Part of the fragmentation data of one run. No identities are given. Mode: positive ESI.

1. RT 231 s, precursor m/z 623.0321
```
289.944 45
331.953 62
351.962 61
353.956 40
393.971 142
413.978 97
415.973 106
455.988 124
457.986 37
475.994 150
477.989 281
540.006 721
541.010 89
558.016 260
623.032 999
```

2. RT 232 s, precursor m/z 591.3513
```
91.056 11
105.070 11
117.070 12
191.086 22
233.133 145
234.137 29
278.191 999
279.195 221
280.199 15
```

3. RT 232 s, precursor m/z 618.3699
```
125.993 19
233.134 125
234.136 20
269.938 20
278.192 999
279.194 195
280.197 27
287.948 22
289.945 45
290.924 22
291.939 23
311.947 24
329.959 20
331.954 67
333.951 21
349.967 20
351.961 50
353.956 23
371.972 17
373.967 23
393.971 118
395.967 35
411.982 23
413.977 101
415.974 111
416.959 28
455.987 138
457.983 35
475.994 175
477.990 271
478.988 33
540.007 752
541.011 46
558.017 296
559.024 19
602.022 24
```

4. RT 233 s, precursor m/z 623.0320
```
289.944 42
331.953 77
351.961 61
353.957 35
393.971 141
413.979 108
415.972 116
455.987 133
457.983 38
475.994 170
477.991 309
540.006 790
541.009 97
558.016 274
559.020 35
623.032 999
```

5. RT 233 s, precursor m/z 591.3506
```
91.055 15
105.072 14
117.073 21
191.085 22
218.108 14
233.132 144
234.137 41
278.191 999
279.194 241
280.202 23
```

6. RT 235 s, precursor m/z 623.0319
```
289.943 45
331.955 82
351.961 69
353.954 40
393.971 176
395.968 40
413.976 98
415.973 119
455.988 139
457.983 45
475.994 197
477.990 314
540.006 814
541.010 88
558.016 279
623.032 999
```

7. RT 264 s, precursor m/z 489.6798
```
268.098 79
269.102 12
314.088 85
319.099 42
328.103 263
329.107 28
333.115 247
333.349 14
334.117 34
336.121 12
342.119 999
343.122 96
344.117 21
388.108 24
489.681 114
```

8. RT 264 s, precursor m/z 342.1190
```
184.115 15
212.109 51
213.114 15
240.099 13
241.114 11
256.098 31
268.098 999
269.102 139
286.107 108
287.109 20
314.089 13
323.241 11
327.084 25
328.103 29
329.037 30
330.025 13
```

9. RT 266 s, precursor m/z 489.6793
```
268.097 78
305.083 10
314.088 86
319.099 45
328.103 265
329.106 26
333.115 251
333.333 15
334.116 31
342.119 999
343.121 109
344.116 23
388.108 22
489.680 114
```

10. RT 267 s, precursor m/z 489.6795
```
268.097 94
269.102 15
305.084 12
314.088 79
319.100 40
328.103 256
329.106 20
333.115 244
333.339 13
333.361 11
334.112 14
335.109 11
336.122 47
337.124 18
342.118 999
343.121 120
344.111 14
354.129 12
388.108 26
412.110 10
489.680 100
```

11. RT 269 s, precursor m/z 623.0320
```
289.943 42
331.954 76
336.121 71
351.960 59
353.954 45
393.972 152
413.978 86
415.971 126
455.986 148
457.984 37
475.993 170
477.989 264
478.991 38
540.007 853
541.010 97
558.016 279
623.032 999
```

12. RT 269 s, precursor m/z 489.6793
```
268.097 74
269.099 13
305.086 18
314.087 72
319.097 33
328.103 232
329.106 21
333.116 267
333.323 14
333.347 22
334.116 23
336.120 106
337.125 37
340.111 10
342.065 10
342.119 999
343.124 117
344.117 11
388.109 44
412.105 11
433.100 17
489.681 112
```

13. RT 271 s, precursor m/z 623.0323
```
289.942 53
331.955 66
336.121 82
351.961 63
353.955 38
393.971 158
413.977 123
415.973 98
455.988 128
457.985 48
475.993 157
477.989 306
540.005 777
541.007 92
558.016 270
559.025 37
623.032 999
```

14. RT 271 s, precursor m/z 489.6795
```
107.969 19
268.096 89
269.101 15
294.099 12
301.103 12
314.087 74
315.110 13
319.103 59
319.296 10
319.326 17
328.102 245
329.105 34
330.107 12
333.114 280
333.348 27
336.122 80
337.125 17
342.118 999
343.122 76
344.116 28
354.121 12
388.114 21
390.098 12
412.107 11
433.094 22
489.680 115
```

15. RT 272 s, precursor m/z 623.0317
```
289.943 53
331.954 98
336.123 83
351.958 53
353.955 47
393.972 165
413.977 120
415.972 126
455.987 166
457.985 50
475.994 193
477.991 338
478.990 40
540.007 877
541.009 97
558.017 322
623.032 999
```

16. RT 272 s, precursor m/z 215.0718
```
103.007 246
132.958 256
162.094 339
184.114 250
187.122 246
190.122 276
192.987 227
212.107 999
```

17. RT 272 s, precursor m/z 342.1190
```
77.009 45
105.036 42
163.075 62
268.098 999
269.102 41
270.103 45
286.110 78
314.085 84
323.240 73
328.104 43
340.134 114
```

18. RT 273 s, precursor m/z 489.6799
```
268.098 107
269.100 13
286.106 12
294.105 12
305.090 13
314.088 93
315.094 13
319.099 58
328.103 302
329.105 29
330.099 11
333.115 254
333.346 16
333.850 13
334.115 32
336.122 28
337.125 19
342.119 999
343.121 124
344.117 22
354.126 16
378.088 13
388.107 27
433.096 14
489.680 88
```

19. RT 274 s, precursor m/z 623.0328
```
289.943 47
331.953 62
336.121 84
351.962 51
393.971 139
413.977 89
415.973 111
455.986 131
457.985 35
475.995 153
477.989 280
540.006 747
541.009 80
558.017 267
623.033 999
```

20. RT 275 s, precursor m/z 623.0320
```
289.945 45
331.955 84
336.122 71
351.962 64
353.957 51
393.971 134
395.966 35
413.977 93
415.972 114
455.988 130
457.982 44
475.993 180
477.989 281
540.006 812
541.009 89
558.018 283
559.018 39
623.033 999
```

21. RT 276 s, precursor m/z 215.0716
```
103.009 336
121.016 347
132.961 597
140.145 739
162.094 918
173.990 367
184.115 683
187.125 408
212.108 999
```

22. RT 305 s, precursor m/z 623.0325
```
269.939 35
289.944 54
331.954 92
351.961 67
353.956 50
393.971 153
395.969 44
413.978 92
415.973 117
455.987 158
457.983 48
475.994 156
477.989 317
540.006 804
541.011 100
558.017 302
623.031 999
```

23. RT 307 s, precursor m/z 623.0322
```
289.944 40
331.954 63
351.961 69
353.955 40
393.971 135
395.966 35
413.978 108
415.972 94
455.988 145
457.984 44
475.994 188
477.989 302
478.991 35
540.006 761
541.009 97
558.017 264
623.033 999
```

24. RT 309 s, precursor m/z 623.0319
```
289.944 48
331.954 77
351.961 46
353.957 38
393.973 172
413.978 107
415.972 117
455.988 138
457.985 52
475.994 200
477.990 321
478.990 35
540.007 766
541.008 91
558.018 288
559.022 42
623.033 999
```

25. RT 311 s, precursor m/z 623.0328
```
289.943 51
329.958 39
331.954 102
351.960 75
353.958 38
393.971 171
395.969 36
413.978 106
415.972 111
455.988 169
457.983 39
475.994 198
477.990 316
478.985 38
540.006 823
541.008 114
558.018 324
559.018 35
623.032 999
```

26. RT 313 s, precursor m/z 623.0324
```
289.943 39
331.954 75
351.961 69
353.959 39
393.972 160
395.966 40
413.976 107
415.972 137
455.988 184
457.981 41
475.994 194
477.989 357
478.991 42
540.006 956
541.009 94
558.017 327
623.033 999
```

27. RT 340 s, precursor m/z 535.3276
```
223.068 39
251.048 147
252.068 49
257.249 38
307.112 520
308.113 53
363.173 999
364.179 168
365.188 63
381.178 40
419.234 245
420.245 61
442.222 41
475.297 62
497.278 591
498.283 138
532.392 71
533.350 43
```

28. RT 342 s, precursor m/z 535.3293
```
251.048 261
252.051 30
264.270 29
282.282 18
307.111 488
308.115 54
363.172 999
364.177 206
365.177 46
419.238 256
420.239 84
441.214 112
475.294 31
497.280 629
498.282 125
532.393 18
```

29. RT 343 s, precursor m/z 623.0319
```
269.937 38
289.943 52
331.954 80
333.950 38
351.960 75
393.971 172
413.977 142
415.971 132
455.987 134
457.982 58
475.994 192
477.988 344
478.987 43
540.006 857
541.008 111
558.017 326
559.020 38
623.031 999
```

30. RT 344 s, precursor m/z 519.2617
```
107.969 38
191.027 26
251.044 35
295.150 18
307.111 37
308.116 19
363.172 56
364.172 29
419.234 16
420.239 16
519.262 999
```

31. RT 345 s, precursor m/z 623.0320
```
289.943 68
291.939 43
331.955 75
351.960 68
353.955 55
393.971 172
413.977 142
415.974 111
455.989 178
457.983 55
475.993 203
477.990 338
478.986 41
540.006 843
541.008 93
558.017 291
559.020 37
623.032 999
```

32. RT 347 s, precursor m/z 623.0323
```
289.945 50
331.955 80
351.962 71
353.957 40
373.963 40
393.972 157
395.967 36
413.977 108
415.972 118
455.988 147
457.985 48
475.994 162
477.989 307
540.006 801
541.009 97
558.016 284
559.018 35
623.032 999
```

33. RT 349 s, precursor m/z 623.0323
```
289.944 42
331.953 101
351.960 69
353.955 47
393.970 146
395.967 37
413.977 121
415.973 120
455.988 153
457.985 48
475.993 174
477.990 312
478.993 45
540.006 813
541.008 94
558.016 297
559.021 37
623.032 999
```

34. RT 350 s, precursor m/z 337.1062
```
80.949 446
308.093 999
```

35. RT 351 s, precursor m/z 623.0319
```
289.944 45
291.940 39
331.954 82
351.960 71
353.956 37
373.965 36
393.972 167
413.977 116
415.973 129
455.988 154
457.981 49
475.993 185
477.990 319
478.987 36
540.006 835
541.008 79
558.016 303
623.032 999
```

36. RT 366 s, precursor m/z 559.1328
```
223.064 87
225.042 60
225.065 89
357.072 92
358.073 37
497.274 62
519.254 40
559.133 999
```

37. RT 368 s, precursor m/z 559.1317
```
176.068 46
183.067 23
223.065 72
224.066 90
225.043 81
227.045 58
269.001 23
284.047 27
286.999 32
298.084 31
299.076 35
300.061 38
301.063 55
305.017 39
355.069 32
356.071 55
357.068 69
359.058 30
519.259 22
559.132 999
```

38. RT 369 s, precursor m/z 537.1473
```
73.048 129
91.057 93
167.055 78
207.033 64
223.064 726
224.068 219
225.045 354
226.044 99
227.042 84
251.047 182
266.999 138
281.052 177
282.279 83
283.283 65
285.011 999
286.011 237
287.010 91
297.084 106
299.061 689
300.064 219
301.061 84
303.023 227
307.109 312
355.071 974
356.069 373
357.068 220
358.071 77
359.030 91
363.173 744
364.172 143
371.102 186
372.103 81
373.079 102
419.235 123
497.278 385
498.286 125
```

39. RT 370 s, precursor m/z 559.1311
```
73.049 13
91.058 14
123.039 9
151.044 10
167.057 10
223.065 44
224.063 36
225.058 95
226.044 28
227.042 53
228.038 9
229.036 10
283.050 23
285.012 23
286.015 12
287.011 49
288.008 15
297.081 11
299.063 74
300.063 61
301.061 74
302.060 16
355.067 23
356.073 35
357.071 121
358.067 53
359.070 17
361.025 17
363.166 9
373.106 11
376.079 9
559.132 999
```

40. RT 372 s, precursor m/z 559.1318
```
73.048 19
184.890 17
223.063 48
224.067 34
225.057 58
226.046 26
227.039 45
283.051 28
285.009 30
286.011 21
287.008 20
299.062 53
300.067 17
301.061 57
302.061 39
355.071 49
356.067 61
357.070 127
358.070 33
359.063 25
361.032 23
373.102 31
519.257 23
559.133 999
```

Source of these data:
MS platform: impact HD
Run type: pooled QC
Project: Mixture of 33 substrates commonly found in diet - Stability test
Keywords: chemical standards, food compounds
MassIVE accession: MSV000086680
